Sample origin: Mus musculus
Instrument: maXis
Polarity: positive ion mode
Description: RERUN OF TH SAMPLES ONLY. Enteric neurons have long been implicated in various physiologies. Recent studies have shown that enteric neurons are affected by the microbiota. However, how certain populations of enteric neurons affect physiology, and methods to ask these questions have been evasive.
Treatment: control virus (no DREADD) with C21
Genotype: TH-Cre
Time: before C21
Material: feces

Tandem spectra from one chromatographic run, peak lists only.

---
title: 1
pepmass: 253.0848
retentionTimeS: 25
mzs: [84.0816, 110.0346, 116.0483, 118.0660, 120.0795, 136.0660, 137.0471, 138.0479, 144.0457, 149.0705, 150.0555, 161.0708, 162.0545, 163.0492, 172.0399, 180.0569, 190.0492, 193.0605, 207.0786, 208.0592, 233.1568, 253.0828]
intensities: [5, 5, 6, 11, 5, 6, 100, 5, 11, 19, 7, 16, 5, 12, 9, 5, 5, 21, 6, 5, 8, 7]

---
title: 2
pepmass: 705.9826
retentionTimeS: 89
mzs: [189.0456, 602.0208, 622.0361, 622.6185, 644.0103, 645.0096, 685.9733, 705.9808]
intensities: [5, 9, 9, 4, 100, 11, 7, 29]

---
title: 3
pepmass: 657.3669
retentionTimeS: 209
mzs: [90.9799, 287.1339, 329.1479, 335.1364, 408.1225, 474.2072, 475.2053, 615.2745, 616.2744, 617.2786, 643.2306, 657.3652]
intensities: [3, 3, 4, 7, 5, 6, 5, 31, 9, 4, 3, 100]

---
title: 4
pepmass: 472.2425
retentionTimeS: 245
mzs: [95.0624, 119.0865, 131.0020, 168.0656, 180.1012, 181.1054, 185.1310, 303.1740, 304.1773, 347.1608, 469.3076]
intensities: [6, 5, 6, 19, 100, 10, 7, 10, 11, 33, 8]

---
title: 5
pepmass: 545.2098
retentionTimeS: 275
mzs: [299.1762, 300.1818, 355.2632, 393.2131, 409.1857, 411.2217, 412.2925, 427.1998, 429.2300, 429.2975, 445.2159, 447.2466, 448.2484, 465.2540, 481.3371, 491.1909, 509.1859, 525.3170, 527.1998, 528.2010, 543.3293, 545.2133]
intensities: [4, 4, 8, 4, 5, 15, 3, 3, 17, 11, 2, 9, 2, 3, 5, 4, 11, 3, 17, 9, 100, 5]

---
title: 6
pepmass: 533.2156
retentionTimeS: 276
mzs: [142.9392, 144.9354, 145.1063, 147.1184, 160.9521, 211.1451, 413.2712, 414.2715, 415.3204, 417.2397, 418.2339, 435.2475, 436.2564, 445.2234, 447.2334, 491.3249, 531.1985, 531.3345, 533.2130]
intensities: [100, 5, 3, 4, 4, 3, 11, 5, 4, 16, 6, 11, 3, 3, 4, 3, 3, 4, 23]

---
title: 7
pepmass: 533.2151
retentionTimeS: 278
mzs: [142.9394, 223.1031, 361.2906, 363.1957, 413.2662, 417.2386, 418.2449, 449.2532, 463.2370, 468.1706, 481.2936, 533.2125]
intensities: [100, 6, 6, 7, 12, 15, 7, 7, 8, 6, 6, 22]

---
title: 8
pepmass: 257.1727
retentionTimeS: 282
mzs: [84.9593, 121.0656, 131.0024, 176.9414, 216.9262, 257.1723]
intensities: [5, 4, 12, 3, 3, 100]

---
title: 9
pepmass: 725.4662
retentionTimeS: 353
mzs: [725.2847, 725.4650]
intensities: [1, 100]

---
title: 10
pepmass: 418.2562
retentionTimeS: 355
mzs: [119.0883, 147.1151, 215.1772, 337.1143, 338.1152, 355.1268, 356.1248, 373.1351, 391.1469, 392.1505, 393.1501, 409.1604, 410.1567, 415.7504, 418.2599]
intensities: [7, 9, 6, 18, 9, 30, 6, 20, 100, 9, 8, 72, 13, 6, 26]

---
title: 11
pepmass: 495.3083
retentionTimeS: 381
mzs: [357.1432, 405.1603, 423.1714, 493.2868, 495.3105]
intensities: [11, 7, 6, 10, 100]

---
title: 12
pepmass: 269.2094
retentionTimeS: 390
mzs: [131.0012, 160.9250, 186.2184, 269.2082]
intensities: [9, 9, 5, 100]

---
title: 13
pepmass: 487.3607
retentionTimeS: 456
mzs: [139.0074, 263.0456, 319.1115, 320.1105, 350.9640, 375.1699, 376.1803, 487.3606]
intensities: [2, 4, 13, 3, 2, 12, 6, 100]

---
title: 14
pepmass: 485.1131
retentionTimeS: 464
mzs: [209.0749, 375.1717, 376.1718, 485.1119]
intensities: [5, 12, 5, 100]

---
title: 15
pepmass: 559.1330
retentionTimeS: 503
mzs: [559.1334, 559.4146]
intensities: [100, 18]

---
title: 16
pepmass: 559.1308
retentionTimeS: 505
mzs: [80.9485, 128.9530, 218.9173, 224.0667, 225.0672, 299.0597, 437.0221, 559.1311]
intensities: [2, 1, 1, 1, 1, 1, 1, 100]

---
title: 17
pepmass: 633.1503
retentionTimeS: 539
mzs: [223.0646, 242.8474, 267.1204, 269.0047, 281.0480, 299.0646, 301.0606, 355.0672, 356.0756, 357.0708, 633.1503]
intensities: [2, 1, 1, 1, 1, 1, 1, 1, 1, 3, 100]

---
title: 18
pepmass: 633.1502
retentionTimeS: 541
mzs: [184.8899, 223.0636, 267.0011, 295.1364, 299.0648, 355.0688, 356.0729, 357.0690, 633.1509]
intensities: [2, 1, 1, 1, 1, 2, 1, 2, 100]

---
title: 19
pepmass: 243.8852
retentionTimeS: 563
mzs: [74.9375, 83.0609, 116.9712, 124.0868, 133.9760, 144.0600, 148.0877, 165.1132, 185.0827, 189.1110, 190.8719, 192.8762, 202.8657, 210.8823]
intensities: [7, 5, 6, 100, 12, 6, 25, 5, 6, 9, 6, 8, 6, 13]

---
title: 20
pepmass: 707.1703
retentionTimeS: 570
mzs: [73.0483, 223.0637, 225.0565, 281.0520, 284.8133, 286.8264, 299.0580, 300.0628, 301.0591, 343.0161, 355.0695, 356.0705, 357.0663, 360.0330, 361.0259, 374.0942, 705.4485, 707.1699]
intensities: [1, 1, 1, 1, 1, 1, 1, 1, 1, 1, 2, 1, 1, 1, 2, 1, 1, 100]

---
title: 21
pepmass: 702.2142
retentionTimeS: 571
mzs: [162.9059, 206.8952, 223.0642, 225.0402, 281.0499, 285.0139, 297.0815, 299.0626, 341.0183, 342.0177, 355.0700, 356.0712, 357.0703, 359.0291, 360.0350, 371.0995, 372.1030, 373.0765, 400.7309, 429.0852, 430.0887, 446.7177]
intensities: [13, 12, 37, 14, 17, 19, 14, 45, 27, 11, 100, 24, 38, 38, 10, 30, 10, 14, 10, 31, 22, 11]

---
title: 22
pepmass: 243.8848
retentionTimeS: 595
mzs: [79.0565, 83.0612, 115.9641, 116.9708, 124.0883, 126.9679, 133.9735, 148.0877, 192.8717, 202.8679, 210.8832, 220.8699, 228.8927, 230.8739]
intensities: [5, 5, 7, 6, 100, 6, 12, 17, 12, 9, 19, 6, 12, 11]

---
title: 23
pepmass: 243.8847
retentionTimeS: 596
mzs: [107.0601, 115.9670, 116.9715, 117.9613, 124.0872, 133.9748, 135.9739, 143.9674, 148.0880, 174.8627, 185.0813, 208.8876, 210.8863, 211.8859, 228.8943]
intensities: [10, 12, 8, 7, 100, 7, 5, 6, 18, 6, 8, 5, 11, 6, 11]

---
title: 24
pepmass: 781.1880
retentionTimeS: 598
mzs: [117.9616, 149.0461, 223.0652, 224.0611, 225.0417, 225.0653, 281.0518, 299.0629, 300.0647, 301.0606, 342.7681, 343.0213, 355.0699, 356.0728, 357.0693, 358.0652, 359.0307, 360.0349, 371.0991, 372.1044, 431.0945, 781.1874]
intensities: [1, 1, 1, 1, 1, 1, 1, 2, 1, 1, 1, 1, 3, 3, 2, 1, 1, 1, 2, 2, 1, 100]

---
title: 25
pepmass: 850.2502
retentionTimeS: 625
mzs: [223.0651, 225.0550, 266.9998, 281.0540, 285.0098, 297.0868, 299.0626, 300.0629, 341.0188, 355.0707, 356.0707, 357.0681, 359.0287, 360.0320, 361.0259, 371.1028, 372.1031, 373.0980, 429.0901, 430.0919, 431.0893, 445.1234]
intensities: [24, 5, 5, 13, 13, 7, 19, 8, 7, 100, 34, 19, 22, 13, 7, 32, 13, 9, 27, 10, 5, 11]

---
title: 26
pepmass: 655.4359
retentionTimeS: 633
mzs: [211.0920, 255.1349, 311.1431, 323.1443, 417.2397, 443.2963, 445.2719, 446.2782, 460.2960, 461.2997, 462.3079, 478.3091, 653.3267, 655.4340]
intensities: [2, 4, 2, 3, 3, 4, 24, 6, 86, 21, 5, 3, 2, 100]

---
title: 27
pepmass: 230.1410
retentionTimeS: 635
mzs: [79.0578, 95.0871, 107.0638, 118.9677, 119.9749, 120.9624, 128.9632, 131.9709, 148.0873, 149.0718, 149.0890, 150.0705, 172.0893, 230.1401]
intensities: [4, 5, 6, 26, 5, 9, 7, 6, 100, 4, 5, 6, 10, 70]

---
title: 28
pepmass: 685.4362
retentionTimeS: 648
mzs: [140.9039, 162.9977, 190.9032, 251.0925, 351.1788, 683.3658, 683.4310, 683.6222, 685.4348]
intensities: [5, 6, 6, 6, 5, 7, 7, 6, 100]

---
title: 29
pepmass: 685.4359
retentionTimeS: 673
mzs: [685.4355]
intensities: [100]

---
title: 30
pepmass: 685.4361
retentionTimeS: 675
mzs: [685.4356]
intensities: [100]

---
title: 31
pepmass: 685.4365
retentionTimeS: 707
mzs: [90.9778, 158.9656, 174.9525, 181.0840, 193.0864, 195.0998, 216.9253, 226.9501, 239.0929, 325.1648, 683.3274, 683.4253, 683.6401, 685.4356]
intensities: [3, 8, 3, 3, 4, 3, 7, 13, 3, 3, 3, 5, 6, 100]
